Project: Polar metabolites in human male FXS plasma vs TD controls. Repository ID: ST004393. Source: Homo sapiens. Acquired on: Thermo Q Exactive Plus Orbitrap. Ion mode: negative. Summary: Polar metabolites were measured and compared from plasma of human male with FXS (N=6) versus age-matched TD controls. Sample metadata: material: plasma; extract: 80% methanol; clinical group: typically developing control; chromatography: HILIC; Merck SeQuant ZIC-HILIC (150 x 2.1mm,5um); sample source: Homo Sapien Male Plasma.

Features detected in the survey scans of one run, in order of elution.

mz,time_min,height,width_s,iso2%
162.078,11.26,1.2e5,25,-
172.051,11.26,1.1e5,25,-
241.084,11.26,1.1e5,12,-
213.078,11.26,1.1e5,39,-
229.084,11.26,1.1e5,4,-
203.093,11.26,1.1e5,33,-
185.046,11.26,1.1e5,23,-
203.057,11.26,1.0e5,35,-
135.019,11.26,9.4e4,6,-
232.084,11.26,9.4e4,3,-
215.093,11.26,8.7e4,19,-
149.054,11.26,8.3e4,10,-
180.077,11.26,7.6e4,13,-
147.055,11.26,7.1e4,33,-
246.099,11.26,6.5e4,12,-
178.072,11.29,6.7e4,165,-
84.019,11.29,6.6e4,10,-
75.007,11.31,5.0e5,17,-
172.965,11.36,1.0e5,20,-
135.067,11.36,8.9e4,13,-
154.964,11.36,8.6e4,9,-
172.963,11.36,8.2e4,19,-
258.992,11.37,1.3e5,17,-
131.035,11.39,7.2e5,9,-
187.062,11.39,3.3e5,25,-
188.057,11.39,1.8e5,25,-
172.949,11.39,1.1e5,19,-
162.030,11.39,9.6e4,38,-
182.046,11.39,9.1e4,10,-
217.073,11.39,8.8e4,27,-
137.046,11.39,8.6e4,10,-
191.010,11.39,7.5e4,12,-
191.028,11.39,7.2e4,14,-
117.045,11.39,7.0e4,20,-
167.057,11.39,6.5e4,65,-
204.088,11.41,1.3e5,23,-
89.013,11.41,1.3e5,23,-
348.032,11.41,1.0e5,46,-
155.035,11.41,9.3e4,12,-
189.041,11.41,8.3e4,17,-
138.055,11.41,7.0e4,14,-
158.071,11.43,9.5e4,38,-
305.048,11.48,2.5e5,16,-
172.969,11.48,1.1e5,19,-
285.155,11.49,8.1e4,16,-
172.950,11.53,1.1e5,19,-
134.035,11.55,8.2e5,22,-
136.051,11.55,8.1e5,10,-
157.051,11.55,8.0e5,25,-
130.040,11.55,6.9e5,25,-
171.067,11.55,6.8e5,39,-
159.067,11.55,6.1e5,35,-
175.062,11.55,5.5e5,25,-
105.045,11.55,5.4e5,41,-
108.019,11.55,5.3e5,10,-
150.066,11.55,5.1e5,23,-
186.078,11.55,4.7e5,35,-
107.024,11.55,4.7e5,25,-
147.067,11.55,4.4e5,25,-
124.050,11.55,4.4e5,10,-
162.066,11.55,4.1e5,25,-
189.077,11.55,3.6e5,39,-
149.046,11.55,3.5e5,25,-
160.051,11.55,3.3e5,27,-
214.073,11.55,2.4e5,25,-
201.078,11.55,2.3e5,25,-
138.066,11.55,2.3e5,12,-
158.046,11.55,2.2e5,12,-
190.073,11.55,2.1e5,49,-
108.038,11.55,2.0e5,26,-
150.030,11.55,2.0e5,10,-
210.078,11.55,1.9e5,25,-
94.003,11.55,1.8e5,10,-
120.019,11.55,1.7e5,26,-
174.066,11.55,1.7e5,25,-
134.071,11.55,1.7e5,25,-
183.067,11.55,1.7e5,39,-
166.061,11.55,1.6e5,27,-
191.057,11.55,1.6e5,26,-
108.055,11.55,1.6e5,26,-
228.089,11.55,1.6e5,6,-
138.030,11.55,1.5e5,10,-
158.035,11.55,1.5e5,6,-
178.061,11.55,1.4e5,25,-
161.082,11.55,1.3e5,35,-
164.082,11.55,1.3e5,33,-
176.046,11.55,1.2e5,33,-
205.073,11.55,1.2e5,9,-
154.061,11.55,1.2e5,129,-
140.045,11.55,1.1e5,9,-
165.077,11.55,1.1e5,25,-
110.043,11.55,1.1e5,25,-
191.093,11.55,1.1e5,25,-
151.061,11.55,1.1e5,10,-
149.035,11.55,1.1e5,7,-
226.073,11.55,1.0e5,4,-
98.035,11.55,1.0e5,12,-
135.067,11.55,9.6e4,9,-
177.041,11.55,9.6e4,25,-
155.035,11.55,9.6e4,6,-
118.003,11.55,9.4e4,32,-
100.003,11.55,8.6e4,10,-
165.040,11.55,8.4e4,48,-
115.029,11.55,8.0e4,9,-
79.029,11.55,7.9e4,12,-
190.061,11.55,7.9e4,10,-
155.045,11.55,7.8e4,9,-
218.068,11.55,7.7e4,9,-
104.024,11.55,7.5e4,9,-
182.046,11.55,7.2e4,6,-
212.057,11.55,7.0e4,9,-
108.032,11.55,6.8e4,20,-
137.046,11.55,6.7e4,9,-
94.040,11.55,6.5e4,6,-
153.030,11.58,7.1e4,25,-
78.973,11.58,7.1e4,25,-
168.041,11.58,6.6e4,9,-
118.050,11.65,7.7e4,123,-
172.964,11.67,1.1e5,16,-
246.992,11.67,1.0e5,13,-
169.051,11.72,9.4e4,10,-
100.003,11.72,6.6e4,10,-
133.051,11.75,4.7e5,10,-
94.992,11.75,3.2e5,10,-
94.976,11.75,2.0e5,7,-
137.046,11.75,7.9e4,10,-
172.949,11.77,1.2e5,16,-
170.046,11.77,7.1e4,7,-
144.019,11.77,6.7e4,7,-
172.969,11.80,1.3e5,26,-
133.050,11.82,5.1e5,4,-
240.871,11.82,5.0e5,15,-
234.872,11.82,3.3e5,14,-
94.991,11.82,3.1e5,6,-
239.871,11.82,1.9e5,16,-
318.848,11.82,1.6e5,16,-
316.848,11.82,1.1e5,16,-
315.849,11.82,1.0e5,15,-
155.035,11.82,7.0e4,9,-
312.850,11.82,8.5e4,16,62
238.870,11.84,3.7e5,14,-
237.871,11.84,3.4e5,14,-
236.870,11.84,1.9e5,17,-
94.976,11.84,1.9e5,12,-
242.873,11.87,2.1e5,14,-
317.849,11.87,7.1e4,17,-
386.034,11.87,7.3e4,12,-
159.113,11.92,6.4e5,20,-
172.949,11.94,1.2e5,12,-
333.080,11.94,8.0e4,19,-
76.003,11.94,6.6e4,7,-
133.051,11.96,4.0e5,9,-
133.051,12.06,3.7e5,6,-
158.035,12.06,9.4e4,55,-
94.950,12.06,7.3e4,64,-
217.073,12.06,6.5e4,16,-
205.072,12.08,9.0e4,36,-
94.976,12.11,1.9e5,7,-
172.969,12.18,1.3e5,10,-
133.051,12.21,3.7e5,9,-
234.928,12.21,6.9e4,103,-
94.976,12.23,2.0e5,16,-
95.009,12.23,7.0e4,224,-
170.942,12.25,1.2e5,10,-
364.890,12.25,8.1e4,52,-
95.012,12.25,7.3e4,12,-
172.965,12.28,1.1e5,7,-
172.949,12.33,1.3e5,20,-
133.051,12.35,3.7e5,9,-
94.976,12.37,1.9e5,6,-
94.003,12.40,1.4e5,7,-
146.054,12.40,9.9e4,10,-
140.045,12.40,9.2e4,43,-
165.077,12.40,8.4e4,9,-
199.073,12.40,8.2e4,25,-
142.040,12.40,8.2e4,32,-
135.019,12.40,7.1e4,7,-
155.035,12.40,7.1e4,16,-
172.051,12.40,6.6e4,6,-
153.030,12.40,6.6e4,16,-
172.950,12.42,1.3e5,12,-
158.071,12.42,7.4e4,39,-
203.088,12.47,7.7e4,17,-
313.186,12.50,2.3e5,20,-
320.063,12.52,1.5e5,16,-
397.041,12.52,1.2e5,19,8
151.117,12.54,1.3e5,19,-
379.031,12.54,6.9e4,20,-
172.950,12.57,1.4e5,7,-
185.090,12.57,8.9e4,22,-
321.060,12.57,6.8e4,17,-
136.935,12.57,6.8e4,124,-
193.090,12.59,8.0e4,114,-
78.973,12.59,7.0e4,161,-
172.964,12.61,1.1e5,17,-
94.976,12.64,1.6e5,7,-
126.055,12.69,1.8e5,58,-
172.964,12.69,1.2e5,17,-
262.987,12.71,1.1e5,19,-
199.073,12.71,7.2e4,12,-
133.051,12.74,4.3e5,6,-
135.067,12.74,9.1e4,7,-
132.019,12.74,8.9e4,10,-
140.045,12.74,8.8e4,9,-
146.054,12.74,8.3e4,12,-
135.019,12.74,8.2e4,17,-
191.093,12.74,7.9e4,25,-
153.030,12.74,7.7e4,22,-
204.089,12.74,7.5e4,12,-
211.073,12.74,6.9e4,20,-
162.030,12.74,6.9e4,22,-
84.019,12.74,6.8e4,12,-
177.041,12.74,6.8e4,10,-
104.024,12.74,6.7e4,7,-
79.029,12.74,6.5e4,7,-
142.040,12.76,7.7e4,17,-
164.071,12.76,7.0e4,152,-
94.976,12.78,1.8e5,9,-
94.003,12.78,1.0e5,9,-
172.949,12.81,1.2e5,16,-
124.006,12.81,1.1e5,16,-
377.086,12.81,9.3e4,4,-
172.051,12.83,7.1e4,20,-
165.077,12.83,6.7e4,20,-
133.050,12.88,3.7e5,4,-
200.094,12.88,8.9e4,12,-
147.030,12.88,8.2e4,30,-
172.965,12.90,1.2e5,13,-
272.884,12.93,1.0e5,63,-
133.051,12.95,2.6e5,9,-
156.951,13.00,9.6e4,287,-
94.976,13.02,1.7e5,7,-
94.976,13.05,1.6e5,12,-
369.198,13.05,1.7e5,15,-
156.077,13.07,1.1e5,20,-
211.073,13.07,9.6e4,12,-
195.086,13.10,2.0e5,23,-
179.124,13.10,1.4e5,20,-
175.953,13.10,7.7e4,132,-
220.101,13.10,6.9e4,45,-
94.976,13.12,1.7e5,6,-
172.950,13.12,1.3e5,23,-
172.951,13.12,1.1e5,9,-
178.058,13.12,8.8e4,19,-
133.051,13.17,3.0e5,7,-
89.013,13.17,8.3e4,12,-
146.054,13.17,8.1e4,22,-
162.030,13.24,6.9e4,13,-
172.965,13.26,8.2e4,9,-
94.976,13.31,1.5e5,9,-
138.055,13.34,6.8e4,137,-
117.927,13.36,9.1e4,22,-
116.927,13.39,6.1e5,65,-
133.051,13.39,3.2e5,12,-
95.012,13.39,7.3e4,9,-
124.006,13.39,6.5e4,7,-
194.905,13.41,7.3e5,68,-
195.905,13.41,1.2e5,67,-
94.992,13.46,5.3e5,17,-
114.932,13.51,3.9e5,13,-
113.935,13.51,8.1e4,9,-
133.051,13.53,3.7e5,7,-
187.119,13.53,1.0e5,22,-
79.956,13.53,1.0e5,13,-
107.036,13.53,8.1e4,6,-
172.965,13.53,7.5e4,10,-
180.077,13.53,6.9e4,22,-
234.933,13.58,6.5e4,20,-
133.051,13.60,4.1e5,6,-
94.976,13.60,1.8e5,6,-
156.056,13.60,1.1e5,41,-
135.067,13.60,8.5e4,28,-
76.003,13.60,8.3e4,26,-
95.012,13.60,7.7e4,20,-
155.035,13.60,7.0e4,22,-
169.051,13.60,6.9e4,39,-
286.912,13.70,7.6e5,4,-
288.909,13.70,3.2e5,4,-
209.934,13.70,1.9e5,7,-
287.912,13.70,1.2e5,4,-
107.036,13.70,8.4e4,6,-
124.006,13.70,8.3e4,6,-
177.041,13.70,7.9e4,39,-
268.902,13.70,7.6e4,4,-
343.995,13.70,4.5e5,3,-
364.890,13.70,1.0e5,4,50
377.086,13.70,8.6e4,3,-
191.093,13.72,8.5e4,39,-
172.964,13.72,7.6e4,9,-
158.071,13.72,7.5e4,41,-
147.030,13.75,1.2e5,28,-
94.976,13.75,1.2e5,13,-
137.046,13.75,1.0e5,25,-
172.949,13.75,9.8e4,10,-
165.077,13.75,7.9e4,38,-
185.046,13.75,7.6e4,39,-
94.040,13.75,7.1e4,22,-
126.019,13.75,6.7e4,71,-
118.050,13.75,6.6e4,41,-
170.046,13.75,6.6e4,45,-
94.003,13.82,1.3e5,28,-
172.965,13.82,8.6e4,6,-
158.126,13.82,7.3e4,127,-
94.950,13.82,7.1e4,58,-
84.019,13.82,6.9e4,7,-
188.093,13.82,6.8e4,20,-
133.051,13.87,4.1e5,6,-
172.950,13.89,1.1e5,25,-
132.019,13.89,9.6e4,38,-
203.093,13.89,8.4e4,39,-
74.992,13.92,2.1e5,175,-
172.964,13.94,8.9e4,7,-
170.081,13.99,6.9e4,191,-
133.051,14.01,4.3e5,7,-
147.030,14.01,1.1e5,13,-
191.093,14.01,7.6e4,10,-
135.067,14.01,7.6e4,10,-
142.040,14.09,9.1e4,13,-
172.051,14.09,7.9e4,52,-
180.077,14.09,6.6e4,16,-
165.066,14.11,6.8e4,36,-
172.949,14.16,9.9e4,19,-
185.154,14.18,8.4e4,230,-
172.964,14.21,8.9e4,14,-
94.976,14.23,1.5e5,12,-
172.965,14.28,9.6e4,9,-
133.051,14.30,4.3e5,6,-
343.995,14.30,2.2e5,4,-
124.006,14.30,7.0e4,6,-
176.082,14.33,7.7e4,17,-
218.068,14.33,7.2e4,7,-
180.077,14.33,7.2e4,9,-
182.046,14.33,6.6e4,10,-
115.050,14.33,6.5e4,25,-
172.949,14.35,9.5e4,12,-
172.950,14.38,1.1e5,12,-
94.976,14.40,1.5e5,12,-
131.034,14.42,7.8e5,54,-
133.051,14.42,5.4e5,6,-
146.054,14.42,1.2e5,20,-
132.019,14.42,1.2e5,13,-
172.051,14.42,1.1e5,7,-
203.093,14.42,1.0e5,42,-
97.003,14.42,6.7e4,9,-
162.959,14.45,7.4e4,138,-
133.051,14.47,3.7e5,4,-
94.003,14.47,1.7e5,13,-
76.003,14.47,1.2e5,7,-
94.992,14.50,7.3e5,10,-
167.057,14.50,6.9e4,126,-
175.953,14.50,6.5e4,126,-
133.051,14.57,3.7e5,6,-
172.949,14.62,1.0e5,17,-
172.951,14.62,9.4e4,7,-
101.005,14.64,1.8e5,13,-
94.976,14.64,1.7e5,12,-
144.995,14.64,1.7e5,14,-
133.051,14.69,4.9e5,13,-
94.003,14.69,1.8e5,26,-
98.035,14.69,9.5e4,28,-
146.054,14.69,9.5e4,30,-
191.093,14.69,8.8e4,29,-
137.046,14.69,8.5e4,26,-
97.003,14.69,8.5e4,26,-
84.019,14.69,7.7e4,42,-
94.040,14.69,7.5e4,26,-
94.976,14.76,1.4e5,9,-
172.964,14.81,9.3e4,17,-
217.073,14.86,7.2e4,43,-
133.051,14.88,5.5e5,7,-
89.013,14.91,1.4e5,19,-
172.051,14.91,1.3e5,17,-
161.082,14.91,1.2e5,29,-
155.035,14.91,1.1e5,16,-
177.041,14.91,1.0e5,28,-
162.030,14.91,1.0e5,28,-
118.004,14.91,9.6e4,17,-
185.046,14.91,8.9e4,32,-
190.062,14.91,7.7e4,32,-
132.038,14.91,7.5e4,12,-
218.068,14.91,7.3e4,39,-
115.029,14.91,7.2e4,17,-
163.050,14.91,6.8e4,26,-
189.041,14.91,6.6e4,32,-
95.012,14.93,7.6e4,19,-
133.051,14.98,4.7e5,7,-
165.077,14.98,9.2e4,28,-
126.019,14.98,6.5e4,58,-
94.976,15.00,1.5e5,9,-
147.055,15.00,8.6e4,32,-
142.040,15.03,9.6e4,32,-
151.061,15.03,8.7e4,54,-
178.072,15.03,7.9e4,67,-
158.071,15.03,7.5e4,42,-
147.030,15.05,1.3e5,19,-
172.949,15.08,1.0e5,23,-
123.030,15.08,7.9e4,26,-
133.051,15.15,3.0e5,7,-
172.950,15.15,1.1e5,20,-
76.003,15.20,7.1e4,9,-
